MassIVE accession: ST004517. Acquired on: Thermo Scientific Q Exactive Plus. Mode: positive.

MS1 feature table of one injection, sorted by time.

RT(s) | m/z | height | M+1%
539 | 390.9222 | 1.1e6 | 67
539 | 373.8958 | 9.3e5 | 45
539 | 379.5712 | 7.9e5 | 68
539 | 591.3829 | 7.7e5 | 53
539 | 418.2121 | 5.8e5 | 26
539 | 1136.6985 | 5.5e5 | 62
539 | 385.2467 | 4.6e5 | 63
540 | 204.0855 | 2.9e6 | 20
540 | 407.1633 | 1.8e6 | 22
540 | 260.1281 | 1.7e6 | 15
540 | 285.1332 | 5.0e5 | 16
541 | 558.3241 | 4.4e5 | 52
543 | 569.3326 | 9.6e5 | 58
543 | 506.2226 | 5.3e5 | 25
544 | 519.2430 | 9.1e5 | 25
544 | 620.3482 | 9.2e5 | 29
544 | 564.3012 | 4.8e5 | 24
545 | 582.3526 | 3.8e6 | 56
545 | 405.5975 | 2.8e6 | 63
545 | 394.2466 | 2.1e6 | 57
545 | 575.8426 | 1.9e6 | 57
545 | 399.9222 | 1.8e6 | 59
545 | 444.2618 | 1.5e6 | 48
545 | 388.5710 | 1.3e6 | 51
545 | 567.3293 | 1.0e6 | 54
546 | 442.2587 | 1.5e6 | 46
546 | 435.7485 | 7.0e5 | 35
546 | 428.2613 | 5.6e5 | -
546 | 900.5358 | 5.4e5 | 40
549 | 591.3454 | 8.9e5 | 51
550 | 418.2123 | 6.3e5 | 25
551 | 408.9220 | 3.2e6 | 65
551 | 604.3660 | 3.1e6 | 58
551 | 414.5976 | 2.7e6 | 67
551 | 403.2466 | 2.3e6 | 66
551 | 468.3065 | 1.2e6 | 29
551 | 589.3423 | 8.9e5 | 59
552 | 606.3690 | 4.3e6 | 54
552 | 597.8558 | 1.5e6 | 62
552 | 410.2576 | 7.5e5 | 46
552 | 868.5046 | 5.0e5 | 47
552 | 472.9377 | 4.4e5 | 58
553 | 472.7851 | 3.5e6 | 47
554 | 253.1507 | 2.6e6 | 28
554 | 184.1151 | 1.7e6 | 9
554 | 466.2749 | 1.7e6 | 42
554 | 464.2720 | 1.4e6 | 51
554 | 457.7616 | 6.0e5 | 47
554 | 944.5621 | 5.8e5 | 48
554 | 550.2487 | 5.3e5 | 28
554 | 505.2936 | 4.4e5 | -
555 | 664.3742 | 8.1e5 | 33
555 | 563.2694 | 7.5e5 | 29
556 | 613.3585 | 7.8e5 | 56
556 | 322.2011 | 6.7e5 | 21
556 | 429.2727 | 3.9e6 | 57
556 | 423.5972 | 3.6e6 | 69
556 | 634.8918 | 3.3e6 | 61
556 | 628.3818 | 3.1e6 | 65
556 | 417.9217 | 2.8e6 | 60
556 | 626.3786 | 1.9e6 | 62
557 | 424.9326 | 1.5e6 | 59
557 | 619.8686 | 1.2e6 | 62
557 | 852.5089 | 7.3e5 | 49
557 | 611.3554 | 7.3e5 | 59
557 | 419.2570 | 4.9e5 | 71
557 | 413.5815 | 4.6e5 | 63
560 | 494.7979 | 3.4e6 | 50
560 | 988.5881 | 5.5e5 | 51
561 | 432.5972 | 3.6e6 | 67
561 | 656.9050 | 2.5e6 | 69
561 | 488.2876 | 1.7e6 | 51
561 | 486.2847 | 1.6e6 | 48
561 | 648.3917 | 1.4e6 | 63
561 | 479.7745 | 7.8e5 | 41
561 | 635.3711 | 7.5e5 | 61
561 | 458.9680 | 4.7e5 | 69
562 | 650.3948 | 2.4e6 | 61
562 | 641.8815 | 8.7e5 | 71
562 | 633.3683 | 5.7e5 | 51
563 | 439.6080 | 2.8e6 | 68
563 | 433.9327 | 9.6e5 | 63
563 | 279.1800 | 9.4e5 | 14
563 | 428.2570 | 9.0e5 | 54
563 | 296.2066 | 6.6e5 | 12
563 | 422.5812 | 5.4e5 | 68
564 | 607.2950 | 7.1e5 | 32
564 | 594.2748 | 6.0e5 | 30
564 | 589.3012 | 7.9e5 | 37
564 | 708.3999 | 6.5e5 | 34
566 | 88.0757 | 2.0e6 | -
567 | 447.2724 | 3.9e6 | 67
567 | 678.9177 | 1.9e6 | 67
567 | 236.1279 | 1.4e6 | 14
567 | 670.4045 | 1.2e6 | 65
567 | 312.2165 | 7.9e5 | 16
567 | 473.6441 | 5.7e5 | 83
568 | 516.8106 | 4.4e6 | 47
568 | 672.4075 | 2.4e6 | 70
568 | 508.2975 | 2.1e6 | 50
568 | 448.6078 | 1.4e6 | 64
568 | 437.2567 | 1.2e6 | 73
568 | 275.1387 | 9.5e5 | 21
568 | 655.3807 | 5.4e5 | 72
568 | 454.2832 | 4.4e6 | 68
568 | 510.3005 | 2.1e6 | 53
568 | 442.9323 | 1.4e6 | 65
568 | 136.0214 | 1.1e6 | 8
568 | 663.8943 | 8.7e5 | 67
568 | 657.3840 | 8.5e5 | 70
568 | 501.7873 | 7.9e5 | 48
568 | 444.2679 | 5.8e5 | 74
569 | 613.2988 | 9.0e5 | 38
569 | 451.6043 | 7.1e5 | -
569 | 513.6567 | 4.5e5 | 91
570 | 638.3011 | 6.0e5 | 34
570 | 343.1654 | 4.4e5 | 23
571 | 365.2068 | 6.4e5 | -
571 | 679.3970 | 5.3e5 | 70
571 | 685.9079 | 4.8e5 | 69
572 | 709.4443 | 2.9e6 | 78
572 | 700.9312 | 1.5e6 | 71
572 | 692.4178 | 8.4e5 | 66
572 | 488.3197 | 4.7e5 | 74
572 | 694.4209 | 1.5e6 | 59
572 | 463.2833 | 1.2e6 | 70
572 | 651.3217 | 6.0e5 | 29
573 | 468.9588 | 4.2e6 | 69
573 | 457.6078 | 1.3e6 | 68
573 | 451.9323 | 9.5e5 | 61
573 | 458.9432 | 6.5e5 | 60
574 | 538.8241 | 2.9e6 | 50
574 | 530.3109 | 1.4e6 | 55
574 | 287.0549 | 8.4e5 | 18
574 | 385.2307 | 6.7e5 | 31
574 | 752.4268 | 5.1e5 | 36
575 | 532.3137 | 1.5e6 | 58
575 | 523.8005 | 6.0e5 | 52
575 | 466.2787 | 4.8e5 | -
576 | 502.9943 | 4.4e5 | 58
576 | 476.6233 | 4.0e6 | 68
576 | 731.4574 | 1.8e6 | 73
576 | 722.9442 | 7.6e5 | 71
577 | 483.6341 | 3.5e6 | 75
577 | 477.9588 | 1.4e6 | 65
577 | 472.2832 | 1.3e6 | 67
577 | 466.6078 | 9.5e5 | 66
577 | 716.4340 | 7.8e5 | 69
578 | 473.6185 | 6.5e5 | 74
579 | 480.9549 | 4.5e5 | -
580 | 560.8369 | 2.9e6 | 50
580 | 552.3233 | 1.6e6 | 47
580 | 712.3737 | 4.0e6 | 35
580 | 753.4701 | 1.6e6 | 73
580 | 554.3268 | 1.4e6 | 57
580 | 695.3475 | 5.3e5 | 34
580 | 744.9572 | 5.2e5 | 70
580 | 517.6692 | 4.6e5 | -
581 | 545.8133 | 6.1e5 | 45
581 | 682.3270 | 4.5e5 | 36
582 | 498.3093 | 3.7e6 | 67
582 | 486.9583 | 1.5e6 | 67
582 | 492.6340 | 1.5e6 | 68
582 | 481.2829 | 1.2e6 | 63
582 | 407.2432 | 9.2e5 | 39
582 | 488.2937 | 7.5e5 | 66
582 | 738.4469 | 6.4e5 | 69
583 | 256.1694 | 4.8e5 | 22
584 | 495.6304 | 4.9e5 | -
584 | 505.9740 | 3.6e6 | 80
584 | 775.4836 | 1.3e6 | 81
585 | 582.8502 | 2.5e6 | 56
585 | 574.3369 | 1.2e6 | 68
585 | 291.1701 | 4.4e5 | 17
586 | 130.0651 | 3.5e6 | -
586 | 495.9585 | 1.1e6 | 72
586 | 309.0868 | 1.0e6 | 17
587 | 512.9849 | 3.9e6 | 71
587 | 507.3095 | 1.5e6 | 61
587 | 576.3400 | 1.5e6 | 52
587 | 501.6339 | 1.5e6 | 70
587 | 567.8270 | 5.8e5 | 47
587 | 760.4601 | 4.3e5 | 94
588 | 502.9691 | 8.8e5 | 69
588 | 510.3055 | 4.5e5 | -
589 | 532.0002 | 4.2e6 | 85
589 | 756.4002 | 3.3e6 | 37
589 | 797.4966 | 1.1e6 | 77
589 | 526.3248 | 4.2e6 | 79
589 | 520.6493 | 3.0e6 | 77
589 | 726.3533 | 4.4e5 | 35
590 | 429.2567 | 1.1e6 | 42
591 | 527.6601 | 3.7e6 | 77
591 | 604.8629 | 1.7e6 | 58
591 | 521.9848 | 1.3e6 | 75
591 | 516.3092 | 1.3e6 | 79
591 | 510.6342 | 1.1e6 | 70
591 | 596.3497 | 1.1e6 | 57
591 | 432.1859 | 7.8e5 | 17
591 | 517.6443 | 7.7e5 | 72
